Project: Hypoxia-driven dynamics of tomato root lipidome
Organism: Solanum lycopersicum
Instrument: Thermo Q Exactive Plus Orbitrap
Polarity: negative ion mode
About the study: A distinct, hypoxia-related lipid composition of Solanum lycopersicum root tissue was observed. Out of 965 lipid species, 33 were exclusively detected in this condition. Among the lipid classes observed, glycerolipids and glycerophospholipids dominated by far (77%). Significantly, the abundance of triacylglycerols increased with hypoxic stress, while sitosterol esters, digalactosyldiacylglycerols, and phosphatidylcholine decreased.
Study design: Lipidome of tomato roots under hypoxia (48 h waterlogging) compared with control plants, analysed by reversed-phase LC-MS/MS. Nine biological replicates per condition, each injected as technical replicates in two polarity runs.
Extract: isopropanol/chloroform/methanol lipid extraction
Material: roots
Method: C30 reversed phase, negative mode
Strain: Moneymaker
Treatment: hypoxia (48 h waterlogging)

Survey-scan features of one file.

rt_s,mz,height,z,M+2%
591,112.9883,1.7e5,-,-
591,113.0227,1.8e5,-,-
593,796.5131,6.2e4,1,-
593,401.3271,7.8e4,1,-
593,102.9304,6.5e4,-,-
594,789.5157,1.2e5,1,15
594,469.3144,8.5e4,1,-
594,112.9455,1.5e5,-,-
594,112.9808,1.2e5,-,-
594,115.8787,6.0e4,-,-
594,843.5025,5.6e4,1,-
595,112.9800,1.6e5,-,-
595,101.9226,6.9e4,-,-
595,115.9149,5.9e4,-,-
596,100.9245,2.1e5,-,-
596,784.5133,8.4e4,1,-
597,113.9248,3.8e5,-,-
597,772.5133,2.3e5,1,13
597,158.9895,7.9e4,-,-
597,160.9343,7.4e4,-,-
598,342.8549,5.7e4,-,-
598,160.9727,2.4e5,-,-
598,101.9322,2.4e5,-,-
598,303.8984,1.6e5,-,-
598,210.9158,7.8e4,-,-
599,100.9245,2.3e5,-,-
599,113.0229,1.7e5,-,-
599,101.9399,8.7e4,-,-
599,115.9593,5.6e4,-,-
600,118.9228,3.2e5,-,-
600,133.9223,3.2e5,-,-
601,113.9875,4.9e5,-,-
601,729.4712,1.3e5,1,12
601,199.8503,1.2e5,-,-
601,805.4870,9.3e4,1,-
601,257.9083,8.9e4,-,-
601,118.9351,8.8e4,-,-
601,742.5474,5.5e4,1,-
601,767.4868,4.8e5,1,12
602,142.9277,4.2e5,-,-
602,114.9326,2.6e5,-,-
602,117.9176,2.4e5,-,-
602,112.9800,1.5e5,-,-
602,618.4771,8.7e4,-,-
603,213.9101,1.4e5,-,-
603,113.9248,4.0e5,-,-
604,131.9143,1.7e5,-,-
604,112.9803,1.5e5,-,-
604,145.9255,1.0e5,-,-
605,824.5446,1.4e5,1,11
605,114.9884,1.1e5,-,-
606,121.0281,1.5e5,-,-
608,133.9223,3.2e5,-,-
608,682.4452,2.0e5,1,-
608,100.9244,2.0e5,-,-
608,920.5951,1.9e5,1,21
608,113.0230,1.8e5,-,-
608,778.5028,8.6e4,1,-
608,115.9151,6.1e4,-,-
608,158.9674,5.6e4,-,-
610,722.4767,1.5e5,-,-
611,113.9248,3.6e5,-,-
611,100.9244,1.9e5,-,-
611,158.9896,9.8e4,-,-
612,667.5308,6.6e4,1,-
613,723.4796,6.4e4,-,-
613,117.9177,2.3e5,-,-
613,456.2183,6.4e4,1,-
614,160.9727,2.6e5,1,-
614,114.9326,2.4e5,-,-
614,100.9245,2.1e5,-,-
614,523.3639,1.7e5,1,-
614,160.9781,1.0e5,1,-
614,752.5233,8.8e4,1,-
614,591.3514,8.1e4,1,-
614,158.9676,5.6e4,-,-
614,115.9153,5.5e4,-,-
615,113.9248,3.8e5,-,-
615,131.9143,1.6e5,-,-
615,567.3900,1.1e5,-,-
615,156.9799,4.7e5,-,-
615,793.5108,2.4e5,1,22
615,112.9874,1.4e5,-,-
615,741.4710,1.3e5,1,-
615,817.5038,8.5e4,1,-
615,158.9091,5.8e4,-,-
616,652.4559,2.3e5,1,10
616,158.9814,5.7e4,-,-
616,841.5132,1.6e5,1,-
617,112.9808,1.5e5,-,-
617,957.5790,1.4e5,1,24
617,696.4608,5.6e4,1,-
617,717.4712,1.3e5,1,-
618,113.0228,1.7e5,-,-
618,744.5267,1.4e5,1,-
618,564.4033,6.6e4,1,-
619,684.4609,1.6e5,1,-
619,776.5530,1.5e5,1,13
619,112.9805,1.4e5,-,-
619,112.9457,1.2e5,-,-
619,248.9602,8.9e4,-,-
620,594.4349,1.0e5,1,16
621,819.5007,9.2e4,1,-
621,526.4474,9.1e4,1,15
621,116.9194,4.1e5,-,-
621,877.2155,9.5e4,-,-
622,794.4965,7.3e4,1,-
626,816.5019,2.4e5,-,-
627,100.9322,4.9e5,-,-
627,933.5038,6.6e4,1,29
627,887.5136,3.4e5,1,17
627,741.4713,1.2e5,1,-
629,112.9457,5.6e4,-,-
629,146.9222,1.1e5,-,-
629,841.5130,1.7e5,1,16
629,112.9802,6.9e4,-,-
630,113.0232,7.9e4,-,-
631,113.0233,7.5e4,-,-
632,786.5290,4.9e5,1,12
634,100.9322,3.8e5,-,-
634,113.0228,8.2e4,-,-
637,933.5038,2.1e5,1,24
637,231.9312,1.7e5,-,-
637,836.5159,6.8e4,1,26
638,877.2154,1.8e5,1,74
638,112.9800,1.1e5,-,-
640,113.9248,2.5e5,-,-
640,112.9447,8.8e4,-,-
640,789.5142,6.8e4,1,-
641,116.9196,4.5e5,-,-
641,798.5289,1.3e5,1,-
643,226.9780,1.6e5,-,-
643,112.9455,1.2e5,-,-
643,100.9244,1.1e5,-,-
643,158.9896,7.2e4,-,-
643,212.9102,3.5e5,-,-
643,739.4560,6.5e4,1,-
644,113.0223,1.2e5,-,-
644,112.9800,1.2e5,-,-
644,112.9874,1.1e5,-,-
645,756.4819,2.0e5,1,-
646,782.4981,5.9e4,1,-
646,113.0231,1.2e5,-,-
648,112.9889,7.1e4,-,-
650,103.0386,1.1e5,-,-
650,600.4668,7.4e4,1,-
650,765.5149,6.8e4,1,-
651,819.5017,1.9e5,1,14
651,740.5254,1.3e5,1,11
651,134.8933,2.0e5,-,-
651,100.9244,1.1e5,-,-
651,813.5474,7.1e4,-,-
653,112.9801,8.6e4,-,-
653,136.8903,7.0e4,-,-
653,792.5363,6.2e4,1,-
654,710.4763,1.1e5,-,-
654,134.8938,1.6e5,-,-
654,812.5449,1.3e5,-,-
654,791.5310,1.3e5,-,-
655,369.3372,3.2e5,1,-
657,698.4766,3.4e5,-,-
657,113.0237,6.5e4,-,-
658,699.4802,1.5e5,-,-
659,293.1758,1.1e5,-,-
660,113.9248,2.1e5,-,-
663,146.9223,1.2e5,-,-
663,112.9458,7.6e4,-,-
663,793.5105,6.4e4,1,-
664,774.5291,2.8e5,-,-
664,731.4870,1.7e5,1,13
665,769.5025,3.5e5,1,14
665,843.4118,8.6e4,1,14
666,829.5116,6.9e4,1,25
666,768.5090,7.9e4,-,-
668,767.5061,2.8e5,-,-
668,113.9248,2.7e5,-,-
668,117.9177,2.0e5,-,-
668,117.9237,6.4e4,-,-
668,226.9780,5.5e4,-,-
668,740.4873,2.4e5,1,10
668,487.3791,2.0e5,1,8
668,100.9244,1.4e5,-,-
668,118.9254,1.3e5,-,-
669,134.8933,1.8e5,-,-
669,113.0227,1.2e5,-,-
669,112.9801,9.3e4,-,-
669,130.9276,1.3e5,-,-
670,838.5602,3.3e5,1,14
670,859.4701,5.7e4,-,-
671,112.9449,9.2e4,-,-
671,780.5183,1.2e5,1,16
671,112.9807,6.8e4,-,-
672,149.9357,3.5e5,-,-
672,870.5252,1.2e5,1,-
672,875.5264,1.1e5,-,-
672,858.4674,9.9e4,-,-
674,874.5244,4.3e5,-,-
674,748.5137,2.4e5,1,38
674,147.9200,7.6e4,-,-
674,158.9673,6.4e4,-,-
676,160.9781,1.2e5,-,-
676,118.9351,6.0e4,-,-
677,160.9727,3.4e5,-,-
677,101.9322,1.9e5,1,-
677,114.9326,1.8e5,-,-
677,113.0224,1.1e5,-,-
678,133.9223,2.8e5,-,-
678,117.9177,2.1e5,-,-
678,100.9244,1.6e5,1,-
678,761.4980,9.0e4,-,-
678,134.8933,2.3e5,-,-
678,130.9277,1.4e5,-,-
678,112.9798,1.3e5,-,-
681,724.4924,2.3e5,1,13
681,131.9143,1.4e5,-,-
681,101.9226,6.1e4,-,-
682,817.5140,3.8e5,1,16
682,149.9357,3.7e5,-,-
682,113.9248,3.6e5,-,-
682,133.9223,3.0e5,1,-
682,142.9277,2.9e5,-,-
682,114.9326,2.1e5,-,-
682,145.9300,2.1e5,-,-
682,146.9205,1.2e5,1,-
682,160.9172,1.1e5,-,-
682,158.9897,1.0e5,-,-
682,303.8983,8.8e4,1,-
682,190.9203,6.1e4,-,-
682,157.0495,5.5e4,-,-
682,795.5271,1.7e5,-,-
682,173.9252,1.0e5,-,-
682,728.4786,8.1e4,1,-
682,682.4871,7.5e4,1,-
682,160.9344,5.6e4,-,-
683,112.9446,1.4e5,-,-
684,113.9248,3.1e5,-,-
684,145.9255,7.8e4,-,-
684,258.9006,3.6e5,-,-
684,118.9228,2.3e5,-,-
684,113.0228,2.0e5,-,-
684,200.8581,1.3e5,-,-
684,194.0814,7.5e4,-,-
684,162.8923,6.4e4,-,-
685,112.9882,1.5e5,-,-
685,112.9806,1.2e5,-,-
685,213.9100,1.0e5,1,-
685,199.8503,6.7e4,-,-
685,257.9083,6.3e4,-,-
685,112.9459,1.5e5,-,-
685,259.9005,8.7e4,-,-
686,750.5075,1.3e5,1,12
687,113.0233,1.8e5,-,-
687,796.5120,1.7e5,1,23
687,770.4979,1.1e5,1,14
687,101.9400,7.6e4,-,-
687,754.5390,5.4e4,1,-
688,248.9602,6.8e4,-,-
693,602.4823,5.9e4,1,-
693,743.4869,1.9e5,1,-
693,693.4744,7.7e4,1,-
694,112.9805,6.0e4,-,-
695,705.4714,8.1e4,1,-
695,100.9321,3.6e5,-,-
697,889.5295,7.2e4,1,-
698,112.9800,5.7e4,-,-
701,766.5370,5.9e4,-,-
704,100.9321,3.7e5,-,-
704,812.5370,8.1e4,1,-
707,231.9312,1.6e5,-,-
707,947.5943,6.3e4,1,20
707,935.5201,6.2e4,1,33
708,856.5248,6.5e4,1,28
708,791.5296,6.0e4,1,-
710,719.4871,2.1e5,1,12
710,112.9446,8.0e4,-,-
711,696.4691,3.5e5,-,-
711,113.0228,1.1e5,-,-
711,578.4191,6.5e4,1,-
711,112.9800,8.6e4,-,-
712,695.5614,5.4e4,1,-
712,112.9461,8.1e4,-,-
712,812.5362,1.1e5,1,-
713,146.9223,1.1e5,-,-
713,697.4724,1.0e5,1,-
713,226.9780,6.4e4,-,-
713,669.4502,4.8e5,1,11
713,784.5134,3.0e5,1,13
713,741.4714,9.5e4,-,-
713,715.4560,7.9e4,-,-
713,112.9874,7.8e4,-,-
713,100.9244,7.0e4,-,-
714,116.9194,3.2e5,-,-
714,112.9801,9.0e4,-,-
714,814.5606,6.9e4,1,15
715,840.5452,2.5e5,1,12
715,726.5501,1.0e5,-,-
715,467.3295,7.7e4,1,30
716,113.0230,1.1e5,-,-
716,886.5353,2.8e5,1,21
717,774.5644,2.2e5,1,-
717,117.9349,2.0e5,-,-
717,146.9220,1.1e5,-,-
717,758.4977,4.5e5,1,11
717,859.5339,4.3e5,1,16
717,789.5482,3.7e5,1,6
717,767.5313,1.9e5,1,18
717,113.9248,1.6e5,-,-
717,112.9802,8.6e4,-,-
718,145.9300,6.4e4,-,-
719,112.9803,5.6e4,-,-
722,429.3584,7.1e4,1,-
723,951.2342,1.7e5,1,70
725,212.9102,1.0e5,-,-
726,113.9248,1.1e5,-,-
728,134.8933,2.7e5,-,-
728,136.8903,8.8e4,-,-
731,561.5229,7.1e4,1,-
731,829.5659,2.0e5,1,-
732,852.5750,5.7e4,1,-
733,831.5298,9.0e4,1,20
733,760.5572,9.1e4,1,13
735,767.5305,6.4e4,-,-
735,845.4276,1.9e5,1,19
736,748.5110,1.1e5,-,-
736,598.5053,2.7e5,1,9
736,112.9799,6.5e4,-,-
738,666.4923,7.4e4,1,-
738,784.6444,6.1e4,-,-
739,595.4215,3.1e5,1,9
740,113.0228,1.2e5,-,-
741,753.5416,4.7e5,1,12
742,146.9222,1.1e5,-,-
742,519.3298,6.2e4,1,-
742,596.4895,2.1e5,1,-
742,664.4771,1.7e5,1,-
742,710.4665,1.3e5,1,-
744,756.5184,1.2e5,1,-
744,771.5182,1.5e5,-,-
744,112.9800,9.7e4,-,-
744,835.5582,8.1e4,-,-
745,145.9224,3.1e5,-,-
745,112.9807,8.6e4,-,-
745,113.0228,1.2e5,-,-
749,219.8780,1.0e5,-,-
749,157.0495,5.5e4,-,-
749,149.9357,3.6e5,1,-
749,707.4869,1.3e5,1,-
749,756.5629,1.2e5,1,-
750,973.6103,3.0e5,1,18
750,114.9326,1.0e5,-,-
750,216.8790,9.4e4,-,-
750,221.8782,7.2e4,-,-
751,112.9799,1.1e5,-,-
751,859.5340,4.1e5,1,19
753,134.8939,1.4e5,-,-
753,112.9889,1.2e5,-,-
753,776.5447,1.9e5,1,15
754,113.0238,1.2e5,-,-
754,133.9223,1.9e5,-,-
754,112.9461,1.3e5,-,-
754,146.9223,1.2e5,-,-
754,798.5280,6.5e4,1,-
755,113.9875,4.8e5,-,-
756,683.4656,1.3e5,-,-
757,212.9102,4.9e5,-,-
757,112.9447,1.4e5,-,-
757,226.9780,3.0e5,1,-
757,112.9882,1.6e5,-,-
757,218.8773,6.6e4,-,-
758,146.9265,5.6e4,-,-
758,220.8769,1.1e5,-,-
758,786.5733,8.4e4,1,-
758,158.9897,8.1e4,-,-
758,781.5474,7.4e4,1,-
759,764.5232,1.3e5,-,-
759,778.5839,5.9e4,1,-
760,117.9349,3.6e5,-,-
760,156.9799,3.4e5,-,-
760,189.9203,3.4e5,-,-
760,772.5134,3.2e5,1,11
760,222.8776,1.6e5,-,-
760,101.9322,1.6e5,1,-
760,114.9326,1.3e5,-,-
760,739.5404,1.3e5,-,-
760,114.9884,1.0e5,-,-
760,129.0544,9.4e4,-,-
760,160.9172,9.0e4,-,-
760,684.4692,7.1e4,1,-
760,134.9205,5.5e4,-,-
760,122.0233,5.4e4,-,-
761,113.9248,2.7e5,-,-
761,258.9006,2.3e5,-,-
761,142.9277,2.1e5,-,-
761,118.9228,1.4e5,-,-
761,145.9300,1.3e5,-,-
761,785.5168,1.3e5,-,-
761,131.9143,1.1e5,-,-
761,130.9277,9.5e4,-,-
761,765.5263,6.4e4,1,-
761,433.3686,5.8e4,1,-
